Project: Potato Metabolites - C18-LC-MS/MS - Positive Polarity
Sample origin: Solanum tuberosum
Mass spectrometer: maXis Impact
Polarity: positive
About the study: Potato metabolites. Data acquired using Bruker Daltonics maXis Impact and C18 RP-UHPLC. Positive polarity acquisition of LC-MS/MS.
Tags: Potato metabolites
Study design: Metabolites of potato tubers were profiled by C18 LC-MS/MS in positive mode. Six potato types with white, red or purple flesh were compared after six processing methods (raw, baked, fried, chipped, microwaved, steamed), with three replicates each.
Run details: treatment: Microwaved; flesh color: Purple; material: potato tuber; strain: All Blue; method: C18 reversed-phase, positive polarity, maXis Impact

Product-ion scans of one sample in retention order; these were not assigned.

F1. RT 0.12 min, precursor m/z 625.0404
mass/charge;rel. int. (%)
393.9689;5
477.9881;8
540.0048;20
541.0057;5
558.0151;6
622.0285;100
623.0316;40

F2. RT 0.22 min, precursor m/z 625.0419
mass/charge;rel. int. (%)
393.9688;5
455.9873;5
475.9904;4
477.9883;6
540.0040;15
541.0088;5
558.0145;6
622.0283;100
623.0310;35

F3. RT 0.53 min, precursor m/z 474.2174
mass/charge;rel. int. (%)
86.0964;52
87.1046;5
101.0326;5
132.1016;100
133.1028;10
134.0421;6
145.0549;5
163.0382;4
163.0771;5
175.1217;6
211.0556;5
212.1089;5
238.0881;4
240.1048;5
258.1187;5
274.0864;5
285.1778;4
292.1741;4

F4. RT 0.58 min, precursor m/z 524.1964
mass/charge;rel. int. (%)
119.0481;8
123.0430;19
136.0757;82
137.0779;9
147.0412;17
165.0546;100
166.0562;8
182.0809;83
183.0833;6

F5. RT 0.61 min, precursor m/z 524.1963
mass/charge;rel. int. (%)
119.0475;8
123.0437;16
127.0389;5
136.0753;93
137.0815;6
147.0435;19
148.0487;4
165.0540;100
166.0570;14
182.0815;98
183.0832;11

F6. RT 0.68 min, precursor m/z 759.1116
mass/charge;rel. int. (%)
121.0651;37
122.0663;4
138.0916;17
622.0287;100
623.0295;17

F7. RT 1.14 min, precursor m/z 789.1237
mass/charge;rel. int. (%)
151.0750;58
152.0542;13
152.0761;8
163.0418;5
166.0819;5
168.1008;18
169.1023;9
226.0222;4
306.0874;5
539.9995;5
622.0295;100
623.0318;14
624.0366;9

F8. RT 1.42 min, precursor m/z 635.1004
mass/charge;rel. int. (%)
112.0502;10
118.0748;9
136.0617;72
137.0617;8
163.0592;8
176.9916;32
177.9959;8
185.0572;6
186.9826;8
195.0085;6
212.0359;6
213.0592;7
214.0780;6
216.1234;8
226.0854;6
246.2239;6
252.9554;6
274.9818;19
291.0264;6
306.1077;6
309.1732;6
312.0485;100
313.0517;10
327.1239;6
330.0591;26
331.0682;6
331.0989;14
355.1983;6
392.0146;6
403.0015;6
410.0279;6
430.1403;6
443.1475;6
524.0560;64
525.0583;25
526.0698;7

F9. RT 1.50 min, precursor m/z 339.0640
mass/charge;rel. int. (%)
83.0593;8
97.0240;5
114.9436;6
117.0720;5
119.0279;6
123.0413;6
126.0190;7
136.0610;100
137.0610;16
137.0759;10
152.0582;6
155.1174;4
159.0648;11
160.0544;5
161.9972;4
164.1096;7
176.0990;8
176.9708;5
177.0025;5
178.0729;6
185.0004;7
185.1303;6
192.1153;6
201.1286;5
202.0009;4
210.0862;4
217.0774;5
219.0210;6
220.0286;4
225.9519;7
291.1146;5
312.0327;4

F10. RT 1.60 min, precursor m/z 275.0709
mass/charge;rel. int. (%)
94.0384;6
95.0261;12
97.0282;7
112.0506;100
113.0517;13

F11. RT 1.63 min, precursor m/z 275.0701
mass/charge;rel. int. (%)
67.0238;4
86.0984;4
94.0400;8
95.0224;12
95.0413;5
97.0285;17
112.0504;100
113.0529;6

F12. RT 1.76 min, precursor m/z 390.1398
mass/charge;rel. int. (%)
117.0308;4
135.0423;5
139.0382;12
145.0266;14
146.0299;4
149.0240;4
163.0381;100
164.0406;12

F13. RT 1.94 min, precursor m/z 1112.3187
mass/charge;rel. int. (%)
145.0488;9
151.0362;10
167.0341;100
168.0392;11
169.0497;13
179.0461;17
185.0479;9
206.1336;9
212.0388;9
213.1666;9
245.0612;10
271.0902;9
290.0770;11
291.0535;11
295.0781;14
299.0748;9
308.0888;63
309.0927;10
310.1007;19
313.0906;21
325.1060;9
329.0889;12
330.0908;11
335.0722;32
336.0751;11
395.1019;10
415.4663;9
445.1253;12
454.1469;9
470.1465;11
481.1227;10
616.1879;11
625.1769;10
675.1073;10
966.2437;9
992.1099;9

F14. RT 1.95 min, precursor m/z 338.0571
mass/charge;rel. int. (%)
83.8986;8
97.0338;8
98.9854;11
107.0494;5
110.0312;6
110.0699;10
119.0316;10
120.0404;7
124.0867;7
127.0411;8
128.0178;5
129.1022;6
135.0327;18
136.0351;12
136.0609;100
137.0648;9
139.0559;7
145.0345;6
148.9986;6
150.0771;6
152.0578;73
153.0407;9
154.8129;6
158.9670;5
161.9921;5
163.0364;6
176.9942;25
181.0704;7
184.0686;6
184.9842;5
193.1016;8
202.0613;6
213.0099;8
224.1324;9
274.9759;6
336.1580;5

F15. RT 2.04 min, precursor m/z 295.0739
mass/charge;rel. int. (%)
95.0251;14
97.0290;16
98.0338;4
110.0365;6
112.0501;61
135.0300;27
152.0560;100
153.0416;5
153.0605;7

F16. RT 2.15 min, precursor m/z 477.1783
mass/charge;rel. int. (%)
86.0965;10
109.0522;12
112.0853;14
123.0457;10
124.0823;11
128.0097;10
132.0994;11
135.0268;10
139.0419;9
146.0059;17
146.0756;9
148.0722;9
152.0557;11
156.0673;9
156.0847;11
163.0366;16
216.0883;11
216.1176;11
218.0697;20
227.0112;9
228.0497;10
229.1328;11
232.1127;10
257.0164;12
258.0725;100
258.1971;10
259.0766;27
260.0726;17
264.1319;10
274.0338;11
276.0751;32
292.0518;11
317.0684;10
331.0882;10
459.1766;12
477.1734;12

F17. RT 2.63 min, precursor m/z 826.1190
mass/charge;rel. int. (%)
188.0706;36
189.0721;4
205.0963;19
622.0281;100
623.0310;15

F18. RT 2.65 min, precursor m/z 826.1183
mass/charge;rel. int. (%)
188.0703;46
189.0733;5
205.0968;22
622.0287;100
623.0307;16

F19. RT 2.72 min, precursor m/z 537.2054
mass/charge;rel. int. (%)
144.0843;5
146.0597;22
188.0699;100
189.0743;14
205.0950;24
206.1004;5

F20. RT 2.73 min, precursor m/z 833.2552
mass/charge;rel. int. (%)
132.0793;5
146.0635;9
148.0722;5
185.9103;5
188.0706;100
189.0736;23
190.0802;8
204.9563;5
205.0968;80
206.0991;20
228.0922;4
316.0602;4
447.1300;6
472.0541;4

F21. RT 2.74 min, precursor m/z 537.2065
mass/charge;rel. int. (%)
146.0594;19
159.0932;4
188.0703;100
189.0735;13
205.0982;17

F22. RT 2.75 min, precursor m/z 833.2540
mass/charge;rel. int. (%)
117.0551;4
146.0628;6
188.0698;68
189.0717;15
190.0294;4
190.0726;6
205.0968;100
206.0986;17
426.0173;5
596.0308;5
624.0560;4

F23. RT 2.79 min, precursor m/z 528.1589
mass/charge;rel. int. (%)
110.1012;7
130.0620;7
131.0730;6
132.0864;6
142.0639;5
144.0759;5
146.0607;19
159.0952;12
160.0771;5
167.0288;7
170.0607;6
183.9662;5
187.2139;5
188.0703;100
188.1182;6
189.0741;8
189.1216;5
190.0729;10
205.0952;20
206.1051;7
212.1374;5
218.0012;5
243.0421;18
261.0527;15
261.0838;13
261.1609;6
262.0518;6
278.1172;6
296.9996;5
299.2126;5
300.1570;6
340.0775;6
346.0213;6
374.0016;6
447.1202;8
482.0206;10

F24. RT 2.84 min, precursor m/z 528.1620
mass/charge;rel. int. (%)
85.0261;8
112.0501;6
118.0692;8
132.0880;9
144.0759;5
146.0580;23
147.0654;10
162.0175;5
170.0567;5
173.0988;6
188.0310;8
188.0692;100
189.0748;10
192.0410;8
205.0922;20
209.0443;8
222.9939;5
232.1661;5
261.0582;11
267.1783;5
279.0540;8
281.9603;8
284.1258;5
290.0776;8
315.0149;5
317.0236;5
323.0695;6
343.9976;5
350.9469;5
381.0211;6
391.9620;6
425.7629;5
432.1459;5
444.0147;5
447.1263;5
486.2820;5

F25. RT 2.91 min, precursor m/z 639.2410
mass/charge;rel. int. (%)
134.0305;7
143.0680;6
146.0587;11
147.0577;6
160.0896;8
170.0514;7
188.0708;100
205.0587;8
205.0950;36
206.1009;11
214.0413;6
222.1100;6
227.0861;7
243.0424;8
292.1604;6
293.1910;7
310.0408;7
315.1134;11
327.0355;6
336.0668;7
339.9893;5
351.0844;6
358.0331;10
360.0488;6
369.9824;6
375.0056;9
389.0580;6
392.0246;6
435.0852;6
443.0762;7
447.1285;6
455.0762;8
457.1144;6
459.9884;8
510.7409;5
559.1445;7

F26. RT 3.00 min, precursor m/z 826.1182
mass/charge;rel. int. (%)
128.9893;8
144.0806;5
145.0478;6
145.0775;6
159.1049;7
163.0694;5
188.0705;38
203.0501;34
203.0903;5
205.0961;12
215.0169;6
231.0613;5
292.1603;7
405.0517;7
408.2754;5
415.1299;5
431.9430;5
442.9130;5
458.9911;5
477.9929;5
494.9045;5
506.4944;5
510.7769;6
511.1904;5
512.0076;5
527.4201;5
559.2808;6
563.2141;5
603.1727;6
621.5942;10
621.8371;12
622.0290;100
623.0245;15
624.0504;5
644.0150;10
785.9770;5

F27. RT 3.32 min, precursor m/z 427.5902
mass/charge;rel. int. (%)
95.0294;17
97.0260;21
112.0497;100
130.0892;11
136.0640;9
145.0501;9
151.0368;24
156.9604;9
172.9522;9
183.9850;9
186.0540;9
198.9682;22
213.0448;10
216.9778;12
226.0816;17
234.9872;9
235.0683;16
238.9878;10
245.0025;10
253.9971;10
264.9800;9
265.2836;9
270.9780;9
276.9778;14
280.9695;12
287.0883;9
296.0170;14
305.9652;12
306.0515;10
318.9952;10
326.0066;12
327.0162;10
336.9992;11
353.7011;13
366.7922;10
398.9922;14

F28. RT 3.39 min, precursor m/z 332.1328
mass/charge;rel. int. (%)
93.0329;21
97.0270;12
99.0518;7
107.0515;14
109.0294;7
111.0442;17
113.0330;9
125.0593;26
126.0613;10
136.0640;10
136.9305;9
137.0608;8
139.0372;9
145.0512;12
151.0404;24
159.0373;7
159.0724;7
159.1100;7
162.0605;8
168.0222;8
169.0494;100
170.0516;13
172.0820;8
178.0782;7
181.0758;10
184.1068;7
185.0584;9
191.9997;9
194.0273;8
198.0696;8
201.0497;7
206.0652;8
228.9657;7
269.9480;8
277.0770;8
287.9634;10

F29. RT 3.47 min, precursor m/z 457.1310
mass/charge;rel. int. (%)
97.0279;6
111.0358;7
111.0945;11
115.0341;6
116.0676;7
130.0869;6
134.0467;7
135.1332;8
136.0595;7
137.0259;14
152.0592;7
156.0723;6
164.0511;7
166.0461;13
169.0496;6
171.0290;6
173.0202;9
179.0826;6
185.0952;7
199.0362;7
210.0459;8
215.0054;7
219.0241;7
219.0682;7
223.0265;6
245.0648;7
248.0432;7
253.9749;7
257.0738;7
275.0716;7
278.9933;10
281.8601;6
312.2225;8
317.0782;10
363.0585;7
457.1310;100

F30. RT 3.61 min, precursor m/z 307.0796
mass/charge;rel. int. (%)
97.0287;11
110.0352;8
119.0335;5
135.0297;43
136.0614;77
152.0566;100
153.0437;10

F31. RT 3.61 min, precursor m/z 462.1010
mass/charge;rel. int. (%)
84.0813;5
84.0954;6
96.0277;5
97.0280;20
98.9816;4
101.0706;4
109.1021;6
112.0506;32
113.0518;7
116.0741;4
125.0611;5
131.0548;4
135.0317;13
136.0316;5
136.0612;55
137.0702;5
145.0598;4
152.0555;100
153.0437;11
163.0406;7
172.0461;6
181.0529;5
181.1160;5
188.1046;4
208.0643;4
244.1273;13
250.0922;7
268.1068;5
348.0645;5

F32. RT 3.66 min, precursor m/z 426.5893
mass/charge;rel. int. (%)
73.0869;14
83.0640;13
97.0299;12
99.0537;13
110.0697;100
111.0720;14
112.0870;19
113.0351;12
120.0796;11
129.0995;43
135.0471;12
145.0253;13
155.0906;22
157.1183;12
163.0377;79
171.1498;41
176.0779;13
176.1227;16
177.0502;15
181.0575;12
191.1245;12
197.1025;18
197.1806;11
209.1394;15
220.1163;17
221.1039;14
237.1302;14
243.1194;12
250.9514;12
255.1478;11
266.1125;12
316.1832;13
342.2142;13
359.2331;14
394.1709;15
407.7495;12

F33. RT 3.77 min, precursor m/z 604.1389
mass/charge;rel. int. (%)
86.0947;10
97.0298;23
101.0706;11
110.0717;13
112.0522;16
113.0542;14
123.0414;11
135.0284;14
136.0589;28
140.1037;10
142.0902;10
147.0739;10
152.0569;100
163.0385;21
177.0565;13
179.0519;24
185.0898;10
188.0446;12
191.0532;14
209.0931;16
227.0680;63
228.0587;11
241.0844;10
258.1397;12
280.0504;12
295.0528;20
305.0755;11
318.1031;10
327.1529;10
332.1637;13
353.2040;11
377.9611;14
411.2361;11
444.1487;11
538.0353;14
599.7256;10

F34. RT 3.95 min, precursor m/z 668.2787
mass/charge;rel. int. (%)
123.0443;5
167.0338;13
209.0447;7
222.1120;39
223.1146;4
266.1624;7
293.1853;73
294.1889;11
317.0655;100
318.0677;15
335.0759;12
479.1163;9
531.3170;42
532.3185;15
625.1745;9

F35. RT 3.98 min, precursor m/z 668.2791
mass/charge;rel. int. (%)
123.0456;5
167.0328;12
209.0424;7
222.1126;40
223.1137;11
293.1853;74
294.1878;16
310.2127;5
317.0658;100
318.0683;17
335.0776;11
479.1223;6
513.3029;4
531.3165;37
532.3199;17
625.1734;7
626.1813;5

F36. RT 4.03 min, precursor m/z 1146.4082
mass/charge;rel. int. (%)
106.0499;8
117.0348;7
119.0448;8
129.1046;11
142.0874;34
145.0265;14
147.0435;8
158.0809;7
160.0964;100
161.1005;7
177.0538;70
179.0577;7
195.0626;16
202.1140;6
227.0442;6
286.1384;7
303.0854;12
304.1341;18
317.0627;10
318.0627;9
321.1003;7
322.1477;43
339.1055;24
339.1615;8
340.1068;15
364.1948;6
466.1911;7
483.9784;6
484.2016;13
485.2079;7
501.1554;9
532.3133;6
625.1758;6
660.2474;6
788.2436;7
1146.4138;35

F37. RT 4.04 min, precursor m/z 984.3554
mass/charge;rel. int. (%)
125.0595;7
142.0859;39
143.0881;4
145.0283;8
160.0968;75
161.0999;5
177.0547;100
178.0576;12
195.0653;4
304.1383;6
321.0956;9
322.1499;30
323.1515;5
339.1074;24
501.1597;7
984.3572;27

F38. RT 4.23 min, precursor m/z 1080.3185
mass/charge;rel. int. (%)
163.0389;100
164.0410;11
355.1015;38
356.1039;6
377.0833;7

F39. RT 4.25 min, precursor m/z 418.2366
mass/charge;rel. int. (%)
86.0965;16
87.0623;20
93.0352;13
99.0568;15
101.0726;17
102.0564;13
120.0798;20
129.1018;100
130.0472;42
130.1149;16
141.0999;15
146.1247;23
147.0773;22
150.0531;16
154.0939;16
159.1083;32
163.0421;25
166.0947;14
182.1253;17
189.0384;20
200.1442;14
200.1899;16
205.0937;38
207.1096;39
220.1171;15
222.1244;27
228.1311;15
229.1233;15
233.0454;14
235.1031;24
239.1487;16
240.1313;22
257.1630;14
267.1475;15
276.1685;38
405.2339;18

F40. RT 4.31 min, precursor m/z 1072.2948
mass/charge;rel. int. (%)
147.0436;78
148.0469;6
167.0337;100
168.0380;7
169.0487;5
185.0443;9
187.0739;4
209.0438;6
211.0223;6
213.0907;5
214.0535;5
231.0992;4
257.0811;5
258.0424;29
259.0498;5
275.0890;8
277.0690;7
284.0807;5
293.1010;62
294.1063;8
311.0758;8
313.0881;4
317.0646;11
329.0868;10
335.0773;19
336.0787;5
414.1211;5
420.0975;10
459.1280;18
460.1320;7
479.1182;4
